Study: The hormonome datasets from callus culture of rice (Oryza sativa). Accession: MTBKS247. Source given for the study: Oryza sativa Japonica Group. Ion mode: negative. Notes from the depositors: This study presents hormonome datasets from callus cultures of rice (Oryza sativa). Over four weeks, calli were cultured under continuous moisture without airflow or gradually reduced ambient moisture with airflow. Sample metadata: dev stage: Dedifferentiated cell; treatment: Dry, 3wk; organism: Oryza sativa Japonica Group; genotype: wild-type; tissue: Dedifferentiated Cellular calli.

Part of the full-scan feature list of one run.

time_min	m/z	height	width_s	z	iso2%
12.23	263.056	4.8e3	16	-	-
12.23	269.088	3.9e3	9	-	-
12.23	269.060	1.7e3	3	-	-
12.25	269.115	3.3e3	5	-	-
12.26	269.151	5.3e3	4	-	-
12.26	269.155	1.7e3	5	-	-
12.26	269.249	1.5e3	2	-	-
12.31	269.023	8.1e2	5	-	-
12.32	263.150	1.1e7	8	-	-
12.39	269.093	5.0e4	6	-	-
12.42	269.159	1.0e4	5	-	-
12.43	269.045	3.5e3	8	-	-
12.44	269.060	2.2e3	8	-	-
12.45	263.104	1.2e4	7	-	-
12.48	263.056	6.0e3	8	-	-
12.48	269.115	5.0e3	12	-	-
12.50	263.041	2.0e3	9	-	-
12.50	263.177	8.6e2	2	-	-
12.51	269.150	6.0e4	7	-	-
12.54	263.140	3.5e3	10	-	-
12.58	269.087	2.6e4	6	-	-
12.60	263.092	2.2e4	23	-	-
12.61	269.249	1.4e3	2	-	-
12.64	269.140	4.9e5	7	-	-
12.68	263.069	3.4e4	5	-	-
12.70	269.060	1.9e3	7	-	-
12.70	263.041	1.6e3	5	-	-
12.72	269.159	3.3e3	11	-	-
12.75	269.046	2.1e3	8	-	-
12.77	269.151	9.4e3	12	-	-
12.79	263.150	2.1e5	6	-	-
12.86	263.096	5.5e4	6	-	-
12.88	263.129	3.1e4	6	-	-
12.89	263.177	6.5e3	6	-	-
12.91	269.176	7.8e4	6	-	-
12.93	269.060	3.7e4	5	-	-
12.98	263.150	1.9e5	6	-	-
13.00	269.140	9.6e5	7	-	-
13.03	269.116	8.4e3	8	-	-
13.03	269.049	2.6e3	5	-	-
13.03	269.248	1.3e3	2	-	-
13.06	269.166	6.5e5	5	-	-
13.06	263.077	1.6e4	19	-	-
13.06	263.140	3.6e3	6	-	-
13.06	263.086	3.2e3	6	-	-
13.09	269.182	3.8e3	3	-	-
13.11	269.176	1.1e5	7	-	-
13.13	263.129	2.1e5	7	-	-
13.15	269.151	3.8e3	3	-	-
13.16	263.025	4.0e3	5	-	-
13.19	269.151	6.0e3	10	-	-
13.19	269.155	2.7e3	6	-	-
13.25	263.041	1.9e3	25	-	-
13.27	268.999	3.8e4	6	-	-
13.27	263.165	1.8e3	8	-	-
13.32	263.140	5.9e3	15	-	-
13.32	269.082	2.3e3	4	-	-
13.32	263.177	1.8e3	12	-	-
13.36	269.123	7.9e4	7	-	-
13.36	262.976	1.2e3	2	-	-
13.38	269.167	2.3e3	2	-	-
13.39	269.151	3.9e3	2	-	-
13.40	263.069	5.4e3	6	-	-
13.42	263.165	1.3e3	10	-	-
13.43	269.103	1.5e5	9	-	-
13.44	263.085	4.5e3	5	-	-
13.45	263.077	2.7e4	14	-	-
13.50	269.149	1.4e3	2	-	-
13.51	263.113	6.6e3	17	-	-
13.53	268.999	1.6e4	7	-	-
13.55	269.167	2.1e3	3	-	-
13.56	269.151	7.1e3	8	-	-
13.57	269.249	1.2e3	6	-	-
13.58	269.166	1.8e3	2	-	-
13.60	269.006	1.2e3	3	-	-
13.63	269.159	5.7e3	5	-	-
13.65	263.177	2.7e3	6	-	-
13.65	269.176	7.5e4	6	-	-
13.66	263.069	1.1e4	7	-	-
13.69	263.165	1.8e3	4	-	-
13.70	262.988	7.7e3	6	-	-
13.72	263.041	1.9e3	10	-	-
13.73	269.123	1.5e4	9	-	-
13.75	269.103	3.7e6	6	-	-
13.76	263.096	1.6e5	6	-	-
13.83	263.057	3.4e3	16	-	-
13.84	263.177	1.2e3	4	-	-
13.85	269.083	2.3e4	6	-	-
13.87	263.104	7.5e3	8	-	-
13.88	263.177	1.1e3	3	-	-
13.92	269.155	2.1e3	8	-	-
13.92	269.151	3.4e3	6	-	-
13.95	269.159	3.8e3	5	-	-
13.96	263.096	1.1e5	5	-	-
13.97	263.150	3.3e5	14	-	-
13.97	269.006	1.6e3	5	-	-
13.98	269.115	7.8e3	11	-	-
13.98	269.060	2.8e3	6	-	-
14.01	263.104	1.9e3	5	-	-
14.02	269.005	9.8e2	2	-	-
14.07	263.164	2.4e3	5	-	-
14.08	268.999	4.5e3	8	-	-
14.10	269.005	1.3e3	2	-	-
14.13	263.086	3.5e3	3	-	-
14.15	269.155	1.9e3	6	-	-
14.16	269.159	2.5e3	7	-	-
14.16	263.177	1.5e3	4	-	-
14.24	263.177	1.8e3	7	-	-
14.24	269.103	3.3e6	6	-	-
14.26	263.165	1.2e3	4	-	-
14.27	269.176	2.5e5	7	-	-
14.37	263.092	1.9e4	19	-	-
14.38	269.151	2.6e3	4	-	-
14.38	269.006	1.4e3	5	-	-
14.38	269.083	8.1e2	2	-	-
14.39	269.166	1.1e3	2	-	-
14.40	269.151	2.3e3	2	-	-
14.42	263.006	2.4e4	6	-	-
14.42	268.999	2.2e3	2	-	-
14.44	269.166	8.9e2	3	-	-
14.45	263.165	1.7e3	4	-	-
14.46	263.113	4.5e3	11	-	-
14.46	263.140	3.0e3	19	-	-
14.47	269.128	2.8e3	2	-	-
14.48	269.006	1.5e3	2	-	-
14.49	269.083	1.6e3	4	-	-
14.49	269.155	1.1e3	4	-	-
14.53	209.014	8.6e2	2	-	-
14.53	214.088	5.4e3	4	-	-
14.61	214.117	6.5e5	6	-	-
14.63	214.109	1.0e4	5	-	-
14.64	209.094	1.3e4	10	-	-
14.66	214.134	1.9e4	4	-	-
14.69	214.145	3.5e6	7	-	-
14.71	209.014	9.0e2	3	-	-
14.76	209.067	1.2e4	149	-	-
14.79	209.014	1.1e3	2	-	-
14.84	214.036	1.2e3	3	-	-
14.86	208.940	9.8e2	2	-	-
14.88	214.003	1.7e3	6	-	-
14.90	209.102	1.6e4	8	-	-
14.93	214.109	5.5e4	9	-	-
14.98	208.985	1.4e3	6	-	-
15.00	214.072	2.9e3	9	-	-
15.01	214.063	2.3e3	12	-	-
15.02	214.036	1.4e3	4	-	-
15.04	214.051	1.1e3	2	-	-
15.05	214.088	1.1e3	3	-	-
15.06	214.003	1.2e3	4	-	-
15.08	209.082	4.9e4	11	-	-
15.11	209.072	1.1e3	4	-	-
15.12	208.985	1.8e3	13	-	-
15.15	214.117	2.1e5	7	-	-
15.18	214.149	1.0e6	7	-	-
15.22	209.119	6.6e4	10	-	-
15.25	209.094	1.3e4	10	-	-
15.26	214.088	1.4e3	3	-	-
15.27	209.129	4.5e3	7	-	-
15.30	208.940	1.1e3	7	-	-
15.33	209.020	1.0e3	4	-	-
15.36	209.014	1.1e3	2	-	-
15.41	214.063	1.7e3	9	-	-
15.42	214.081	1.2e3	8	-	-
15.42	214.036	1.1e3	4	-	-
15.44	209.021	9.9e2	3	-	-
15.46	208.940	1.6e3	5	-	-
15.47	214.087	1.3e3	4	-	-
15.47	208.985	2.0e3	14	-	-
15.49	214.081	1.1e3	3	-	-
15.52	214.092	3.3e3	14	-	-
15.53	209.155	2.6e3	20	-	-
15.59	214.072	1.6e3	11	-	-
15.63	214.003	1.9e3	14	-	-
15.66	214.088	9.9e2	2	-	-
15.71	214.117	2.9e4	12	-	-
15.73	209.021	7.9e2	2	-	-
15.75	214.003	1.7e3	3	-	-
15.79	208.940	1.4e3	10	-	-
15.80	214.063	2.3e3	8	-	-
15.86	209.021	1.5e3	2	-	-
15.87	214.063	1.3e3	2	-	-
15.90	214.154	1.8e3	6	-	-
15.91	209.102	1.9e5	8	-	-
15.91	214.080	1.3e3	3	-	-
15.92	214.088	1.2e3	3	-	-
15.93	214.072	1.5e3	9	-	-
15.98	214.088	1.2e3	2	-	-
16.00	209.057	1.8e3	24	-	-
16.05	214.072	1.6e3	3	-	-
16.05	208.940	1.4e3	4	-	-
16.05	209.129	1.4e3	3	-	-
16.08	214.036	1.4e3	4	-	-
16.09	209.072	1.3e4	8	-	-
16.09	209.095	8.0e3	2	-	-
16.12	209.082	5.2e5	8	-	-
16.12	209.101	3.5e5	8	-	-
16.13	214.072	1.7e3	19	-	-
16.15	209.093	9.5e3	6	-	-
16.15	214.109	1.0e4	14	-	-
16.21	214.036	1.6e3	4	-	-
